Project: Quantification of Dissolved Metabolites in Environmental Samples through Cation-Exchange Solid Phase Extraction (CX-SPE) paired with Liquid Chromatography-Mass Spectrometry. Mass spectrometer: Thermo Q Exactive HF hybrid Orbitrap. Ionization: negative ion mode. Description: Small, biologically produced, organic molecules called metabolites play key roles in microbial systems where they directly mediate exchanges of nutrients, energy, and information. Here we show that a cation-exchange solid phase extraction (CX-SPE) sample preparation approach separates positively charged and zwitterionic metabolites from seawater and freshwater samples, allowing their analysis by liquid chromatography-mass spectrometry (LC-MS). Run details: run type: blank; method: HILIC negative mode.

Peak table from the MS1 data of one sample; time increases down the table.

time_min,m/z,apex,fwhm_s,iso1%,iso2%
11.17,258.921,3.8e4,58,-,-
11.19,94.996,5.6e4,102,-,-
11.21,174.067,4.5e4,16,-,-
11.21,183.008,3.5e4,4,-,-
11.21,122.975,3.5e4,7,-,-
11.22,89.013,7.4e4,11,-,-
11.22,94.962,5.9e4,43,-,-
11.22,151.051,3.6e4,43,-,-
11.22,156.951,3.6e4,37,-,-
11.24,94.997,3.7e4,13,-,-
11.25,61.011,4.0e4,6,-,-
11.27,61.017,1.2e5,7,-,-
11.27,364.890,5.1e4,30,-,-
11.27,137.046,4.4e4,9,-,-
11.27,122.071,4.4e4,48,-,-
11.27,215.010,4.2e4,25,-,-
11.27,148.062,3.8e4,33,-,-
11.29,94.004,3.8e4,10,-,-
11.29,157.086,3.5e4,84,-,-
11.30,114.935,1.1e5,7,-,-
11.30,76.987,4.3e4,9,-,-
11.30,146.054,4.2e4,12,-,-
11.30,178.062,3.7e4,12,-,-
11.32,203.056,4.0e4,50,-,-
11.32,61.004,3.9e4,18,-,-
11.33,171.102,5.4e4,9,-,-
11.33,257.013,4.0e4,11,-,-
11.33,101.980,3.6e4,25,-,-
11.37,61.027,6.5e4,21,-,-
11.42,373.023,1.1e5,19,-,-
11.45,139.031,5.7e4,35,-,-
11.46,350.045,5.4e4,18,-,-
11.46,98.035,5.2e4,8,-,-
11.46,156.056,4.9e4,8,-,-
11.46,199.073,4.3e4,19,-,-
11.46,68.024,3.9e4,15,-,-
11.46,199.062,3.5e4,23,-,-
11.48,92.049,1.5e5,291,-,-
11.48,90.009,1.2e5,5,-,-
11.48,116.024,8.8e4,5,-,-
11.48,283.629,6.2e4,979,-,-
11.48,395.005,5.8e4,15,-,-
11.48,185.045,4.4e4,66,-,-
11.48,93.017,4.4e4,25,-,-
11.48,174.078,4.1e4,34,-,-
11.48,169.051,4.0e4,8,-,-
11.48,78.958,3.6e4,14,-,-
11.50,212.132,6.9e4,21,-,-
11.50,116.034,3.9e4,33,-,-
11.50,233.155,3.9e4,45,-,-
11.50,151.062,3.7e4,25,-,-
11.50,224.094,3.4e4,14,-,-
11.51,61.027,6.9e4,10,-,-
11.51,227.134,5.0e4,14,-,-
11.53,170.027,3.7e4,28,-,-
11.53,94.997,3.7e4,6,-,-
11.54,210.059,1.9e5,28,-,-
11.54,125.899,6.5e4,48,-,-
11.54,82.960,5.3e4,17,-,-
11.54,110.071,3.8e4,25,-,-
11.56,267.073,7.4e4,17,-,-
11.58,61.017,6.9e4,19,-,-
11.58,61.006,4.4e4,12,-,-
11.58,76.987,3.6e4,12,-,-
11.59,246.898,4.2e4,17,-,-
11.61,61.001,1.7e5,6,-,-
11.61,212.018,7.2e4,19,-,-
11.61,154.062,4.3e4,11,-,-
11.62,216.921,5.6e4,60,-,-
11.64,104.034,7.0e4,15,-,-
11.64,61.027,4.9e4,8,-,-
11.64,74.961,4.2e4,132,-,-
11.64,157.086,3.9e4,5,-,-
11.66,114.935,9.6e4,9,-,-
11.66,416.842,3.5e4,11,-,-
11.66,255.100,3.4e4,20,-,-
11.67,234.932,9.9e4,69,-,-
11.67,173.961,3.5e4,9,-,-
11.69,191.056,6.2e4,54,-,-
11.69,157.011,5.7e4,39,-,-
11.69,158.072,3.7e4,14,-,-
11.71,248.054,3.6e4,26,-,-
11.71,108.995,3.5e4,13,-,-
11.71,227.093,3.4e4,7,-,-
11.72,214.081,2.3e5,10,-,-
11.72,161.045,1.3e5,57,-,-
11.72,104.024,5.0e4,19,-,-
11.72,94.004,4.8e4,19,-,-
11.72,168.058,4.0e4,28,-,-
11.74,141.000,1.4e5,84,-,-
11.74,119.946,7.6e4,105,-,-
11.74,158.035,3.5e4,15,-,-
11.74,110.939,3.5e4,8,-,-
11.74,94.740,3.4e4,50,-,-
11.76,145.983,4.8e4,81,-,-
11.76,362.879,3.5e4,16,-,-
11.77,94.996,5.1e4,37,-,-
11.79,174.961,9.2e4,60,-,-
11.79,84.990,4.4e4,29,-,-
11.79,142.040,3.4e4,15,-,-
11.80,114.935,1.1e5,14,-,-
11.80,268.902,4.2e4,40,-,-
11.80,239.113,3.5e4,19,-,-
11.82,125.899,8.2e4,57,-,-
11.82,227.137,5.2e4,39,-,-
11.82,146.045,5.0e4,17,-,-
11.82,377.086,4.4e4,15,-,-
11.84,95.024,1.6e5,26,-,-
11.84,89.013,8.4e4,21,-,-
11.84,156.056,7.3e4,9,-,-
11.84,212.016,5.8e4,15,-,-
11.84,204.089,5.6e4,24,-,-
11.84,151.062,5.3e4,13,-,-
11.84,169.052,5.3e4,9,-,-
11.84,176.082,4.7e4,16,-,-
11.84,237.090,4.7e4,30,-,-
11.84,188.057,4.5e4,34,-,-
11.84,178.062,4.4e4,16,-,-
11.84,115.029,4.3e4,9,-,-
11.84,146.054,4.3e4,40,-,-
11.84,107.037,4.1e4,7,-,-
11.84,224.094,3.8e4,4,-,-
11.84,135.030,3.5e4,29,-,-
11.84,215.093,3.4e4,14,-,-
11.84,188.093,3.4e4,11,-,-
11.85,61.027,6.9e4,18,-,-
11.85,417.976,4.8e4,110,-,-
11.85,61.006,3.6e4,11,-,-
11.85,215.068,3.5e4,9,-,-
11.85,140.985,3.5e4,53,-,-
11.87,116.927,2.1e5,104,-,-
11.87,341.109,1.9e5,18,-,-
11.87,292.892,1.1e5,55,-,-
11.87,267.073,4.7e4,20,-,-
11.89,194.906,1.9e5,33,-,-
11.89,156.943,1.4e5,153,-,-
11.89,157.086,4.0e4,38,-,-
11.90,123.901,1.9e5,143,-,-
11.92,78.958,5.4e4,25,-,-
11.92,199.062,3.8e4,13,-,-
11.92,243.100,3.4e4,24,-,-
11.94,297.153,3.4e4,20,-,-
11.94,199.007,3.3e4,16,-,-
11.95,69.008,5.1e4,15,-,-
11.95,98.966,4.1e4,45,-,-
11.98,406.869,4.1e4,60,-,-
12.00,61.002,1.2e5,4,-,-
12.02,61.036,6.2e4,22,-,-
12.02,286.891,4.1e4,66,-,-
12.03,212.133,5.9e4,16,-,-
12.03,139.031,3.7e4,7,-,-
12.05,110.984,4.9e4,21,-,-
12.05,78.973,4.3e4,53,-,-
12.07,155.946,2.3e5,201,-,-
12.07,310.902,1.5e5,56,-,-
12.07,256.915,6.7e4,68,-,-
12.07,187.097,4.1e4,19,-,-
12.08,132.029,9.5e4,21,-,-
12.08,329.125,4.4e4,89,-,-
12.08,287.912,3.4e4,13,-,-
12.12,61.017,5.9e4,22,-,-
12.17,114.935,1.1e5,19,-,-
12.17,61.004,3.7e4,12,-,-
12.18,61.010,3.5e4,22,-,-
12.18,224.094,3.4e4,29,-,-
12.20,114.004,8.6e4,11,-,-
12.20,94.962,4.8e4,31,-,-
12.20,428.851,4.7e4,12,-,-
12.20,204.089,4.6e4,17,-,-
12.20,258.921,3.6e4,62,-,-
12.20,160.949,3.5e4,194,-,-
12.21,95.024,1.3e5,7,-,-
12.21,69.008,4.8e4,17,-,-
12.21,362.879,4.0e4,7,-,-
12.23,194.940,1.9e5,132,-,-
12.23,199.018,9.9e4,10,-,-
12.23,300.904,7.0e4,67,-,-
12.23,211.074,4.4e4,48,-,-
12.25,322.886,8.5e4,71,-,-
12.25,110.984,3.7e4,15,-,-
12.25,117.045,3.3e4,18,-,-
12.27,212.018,6.5e4,69,-,-
12.28,243.100,4.5e4,12,-,-
12.28,169.051,3.5e4,14,-,-
12.30,159.029,5.0e4,19,-,-
12.31,181.014,5.4e4,24,-,-
12.31,95.984,3.8e4,14,-,-
12.33,99.044,3.6e4,29,-,-
12.36,122.035,1.3e5,8,-,-
12.38,114.935,1.1e5,13,-,-
12.38,61.017,6.3e4,6,-,-
12.38,189.040,5.9e4,109,-,-
12.38,80.974,3.8e4,16,-,-
12.41,61.017,6.6e4,15,-,-
12.41,92.927,4.6e4,87,-,-
12.41,94.997,4.6e4,72,-,-
12.43,101.023,7.4e4,88,-,-
12.43,180.926,5.7e4,130,-,-
12.43,212.015,4.2e4,9,-,-
12.46,113.023,4.1e4,12,-,-
12.48,61.002,1.8e5,8,-,-
12.48,94.963,3.8e4,8,-,-
12.51,227.138,4.5e4,45,-,-
12.51,339.200,4.2e4,18,-,-
12.56,122.035,2.2e5,7,-,-
12.56,200.057,5.1e4,56,-,-
12.59,112.039,5.4e4,22,-,-
12.59,188.094,3.6e4,17,-,-
12.62,175.062,2.0e5,21,-,-
12.62,162.067,1.8e5,41,-,-
12.62,146.071,1.6e5,16,-,-
12.62,93.008,1.5e5,15,-,-
12.62,172.062,1.3e5,16,-,-
12.62,121.040,1.2e5,11,-,-
12.62,160.051,1.2e5,19,-,-
12.62,146.035,9.9e4,20,-,-
12.62,184.062,9.4e4,20,-,-
12.62,225.089,8.7e4,19,-,-
12.62,210.078,8.6e4,19,-,-
12.62,89.013,8.6e4,17,-,-
12.62,188.057,7.4e4,26,-,-
12.62,119.060,7.4e4,14,-,-
12.62,174.067,7.1e4,15,-,-
12.62,158.046,7.0e4,20,-,-
12.62,142.040,6.3e4,14,-,-
12.62,178.062,6.2e4,21,-,-
12.62,104.024,5.4e4,11,-,-
12.62,179.057,5.2e4,29,-,-
12.62,169.051,5.2e4,18,-,-
12.62,243.100,5.1e4,24,-,-
12.62,199.062,4.9e4,30,-,-
12.62,115.029,4.8e4,6,-,-
12.62,205.073,4.7e4,24,-,-
12.62,180.077,4.7e4,16,-,-
12.62,155.035,4.4e4,11,-,-
12.62,132.019,4.2e4,24,-,-
12.62,92.032,4.1e4,24,-,-
12.62,148.062,3.8e4,14,-,-
12.62,229.084,3.7e4,13,-,-
12.62,158.035,3.6e4,20,-,-
12.62,170.046,3.4e4,8,-,-
12.62,122.071,3.4e4,26,-,-
12.62,137.046,3.3e4,36,-,-
12.66,90.009,1.6e5,15,-,-
12.66,481.096,1.1e5,10,-,-
12.66,114.935,9.7e4,16,-,-
12.66,61.027,6.3e4,31,-,-
12.66,587.060,4.0e4,9,-,-
12.66,255.100,3.9e4,14,-,-
12.66,351.143,3.9e4,6,-,-
12.67,416.145,2.3e5,10,-,-
12.67,144.056,1.3e5,25,-,-
12.67,133.040,1.0e5,22,-,-
12.67,177.040,1.0e5,53,-,-
12.67,391.123,9.5e4,11,-,-
12.67,212.132,6.8e4,72,-,-
12.67,399.155,6.0e4,9,-,-
12.67,204.089,5.7e4,31,-,-
12.67,237.089,5.5e4,16,-,-
12.67,151.051,4.6e4,28,-,-
12.67,339.200,4.2e4,103,-,-
12.67,374.128,3.7e4,13,-,-
12.67,141.066,3.6e4,32,-,-
12.67,503.079,3.6e4,9,-,-
12.69,66.009,1.7e5,24,-,-
12.69,149.046,1.3e5,19,-,-
12.69,173.083,1.2e5,33,-,-
12.69,397.114,8.3e4,11,-,-
12.69,129.018,5.3e4,30,-,-
12.69,76.987,4.9e4,16,-,-
12.69,388.123,4.0e4,13,-,-
12.69,182.931,3.9e4,63,-,-
12.69,415.142,3.6e4,10,-,-
12.69,227.093,3.6e4,11,-,-
12.69,127.896,3.4e4,54,-,-
12.71,157.011,5.3e4,32,-,-
12.71,110.071,3.7e4,141,-,-
12.72,124.001,4.8e4,39,-,-
12.72,94.963,3.4e4,21,-,-
12.74,122.035,2.4e5,6,-,-
12.74,160.062,7.8e4,6,-,-
12.74,230.105,5.1e4,46,-,-
12.74,94.004,5.1e4,19,-,-
12.74,95.060,3.4e4,52,-,-
12.75,120.037,1.3e5,10,-,-
12.75,85.028,1.0e5,170,-,-
12.75,193.073,5.2e4,19,-,-
12.77,192.998,9.1e4,13,-,-
12.77,232.991,5.4e4,8,-,-
12.77,170.009,4.8e4,13,-,-
12.77,143.026,3.9e4,9,-,-
12.79,102.026,1.1e5,11,-,-
12.79,176.057,4.0e4,18,-,-
12.79,94.040,3.6e4,11,-,-
12.79,164.035,3.5e4,9,-,-
12.79,298.963,3.5e4,9,-,-
12.79,224.094,3.3e4,37,-,-
12.80,141.000,1.2e5,44,-,-
12.80,215.010,5.0e4,49,-,-
12.80,159.030,4.4e4,29,-,-
12.80,61.010,3.9e4,10,-,-
12.82,258.921,4.3e4,7,-,-
12.82,93.017,3.5e4,112,-,-
12.84,122.035,1.5e5,4,-,-
12.84,166.014,3.5e4,16,-,-
12.87,114.935,9.6e4,7,-,-
12.87,256.915,4.0e4,76,-,-
12.88,175.024,1.0e5,42,-,-
12.88,61.005,3.6e4,6,-,-
12.88,237.089,3.3e4,18,-,-
12.90,144.975,1.7e5,171,-,-
12.93,61.002,1.2e5,8,-,-
12.93,135.030,5.3e4,47,-,-
12.93,205.073,4.8e4,30,-,-
12.95,377.983,7.3e4,54,-,-
12.97,114.935,1.2e5,15,-,-
12.97,145.013,4.6e4,17,-,-
12.97,154.061,4.1e4,89,-,-
12.97,180.077,3.9e4,22,-,-
12.98,61.996,2.5e5,6,-,-
12.98,182.009,4.0e4,58,-,-
13.03,61.027,6.8e4,12,-,-
13.03,347.886,3.4e4,4,-,-
13.05,122.071,3.4e4,32,-,-
13.06,122.035,2.5e5,45,-,-
13.06,191.019,3.9e4,53,-,-
13.06,94.962,3.6e4,26,-,-
13.08,185.046,4.7e4,39,-,-
13.08,199.073,3.9e4,18,-,-
13.08,176.057,3.7e4,13,-,-
13.10,122.024,3.5e4,21,-,-
13.11,116.034,3.3e4,16,-,-
13.15,163.024,1.2e5,33,-,-
13.15,417.976,5.6e4,59,-,-
13.15,227.138,4.8e4,13,-,-
13.15,243.100,4.4e4,25,-,-
13.15,137.046,4.0e4,18,-,-
13.15,126.030,3.4e4,34,-,-
13.16,139.006,1.3e5,63,-,-
13.18,137.940,2.2e5,131,-,-
13.18,61.027,6.5e4,17,-,-
13.18,212.016,5.4e4,23,-,-
13.18,118.951,4.5e4,69,-,-
13.19,244.906,1.1e5,102,-,-
13.19,101.980,4.7e4,45,-,-
13.21,171.102,3.8e4,27,-,-
13.23,211.073,4.1e4,50,-,-
13.24,90.009,1.9e5,5,-,-
13.24,116.024,8.5e4,14,-,-
13.24,142.040,5.4e4,8,-,-
13.24,169.051,5.0e4,4,-,-
13.24,143.035,4.4e4,25,-,-
13.24,155.035,3.9e4,8,-,-
13.24,162.030,3.8e4,34,-,-
13.24,182.047,3.7e4,7,-,-
13.28,246.898,6.6e4,38,-,-
13.29,286.891,4.8e4,25,-,-
13.31,176.082,4.1e4,56,-,-
13.31,292.892,3.8e4,32,-,-
13.33,144.975,1.8e5,108,-,-
13.36,61.017,7.7e4,29,-,-
13.37,134.017,1.1e5,12,-,-
13.37,268.925,1.1e5,101,-,-
13.37,310.878,9.8e4,88,-,-
13.37,212.018,6.2e4,35,-,-
13.37,381.204,3.8e4,44,-,-
13.41,178.933,5.0e4,71,-,-
13.42,61.036,5.0e4,75,-,-
13.44,80.916,7.8e4,170,-,-
13.46,181.014,6.0e4,12,-,-
13.46,61.005,4.7e4,17,-,-
13.46,230.105,3.7e4,11,-,-
13.47,334.897,2.3e5,95,-,-
13.47,114.935,8.7e4,6,-,-
13.47,107.986,4.5e4,10,-,-
13.51,196.063,4.9e4,11,-,-
13.51,162.078,4.7e4,21,-,-
13.52,243.100,4.0e4,40,-,-
13.54,115.003,1.7e5,32,-,-
13.54,159.030,4.1e4,52,-,-
13.54,169.051,3.9e4,21,-,-
13.54,154.061,3.8e4,49,-,-
13.56,212.131,5.9e4,12,-,-
13.57,212.133,4.8e4,18,-,-
13.60,483.948,3.5e4,38,-,-
13.62,152.985,8.6e4,17,-,-
13.62,98.966,3.7e4,56,-,-
13.64,416.843,6.3e4,61,-,-
13.65,76.003,4.5e4,8,-,-
13.67,125.899,6.3e4,17,-,-
13.67,193.035,4.4e4,34,-,-
13.69,61.002,1.6e5,8,-,-
13.69,237.089,4.5e4,66,-,-
13.69,178.062,4.3e4,25,-,-
13.69,211.074,4.2e4,35,-,-
13.69,158.035,3.9e4,37,-,-
13.69,158.016,3.7e4,32,-,-
13.69,199.062,3.7e4,22,-,-
13.71,61.001,2.1e5,3,-,-
13.71,226.994,3.4e4,11,-,-
